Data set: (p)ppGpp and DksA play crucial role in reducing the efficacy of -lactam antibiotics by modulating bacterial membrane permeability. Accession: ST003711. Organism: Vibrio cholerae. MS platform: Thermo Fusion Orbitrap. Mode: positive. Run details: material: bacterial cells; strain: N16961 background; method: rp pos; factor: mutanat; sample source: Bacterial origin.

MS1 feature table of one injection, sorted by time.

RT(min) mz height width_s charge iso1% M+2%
13.61 189.164 4.9e3 19 - - -
13.61 186.157 4.6e3 36 - - -
13.61 131.951 4.1e3 16 - - -
13.61 187.008 3.9e3 9 - - -
13.61 132.998 3.6e3 12 - - -
13.64 218.220 4.8e3 32 - - -
13.67 177.007 4.7e3 23 - - -
13.67 179.106 3.5e3 16 - - -
13.67 81.045 3.4e3 14 - - -
13.69 183.101 8.1e3 14 - - -
13.72 348.311 4.7e3 19 - - -
13.72 150.113 4.1e3 11 - - -
13.72 112.084 4.1e3 18 - - -
13.78 293.288 3.8e3 9 - - -
13.78 313.199 3.2e3 16 - - -
13.87 191.143 3.5e3 14 - - -
13.93 148.976 3.5e4 28 - - -
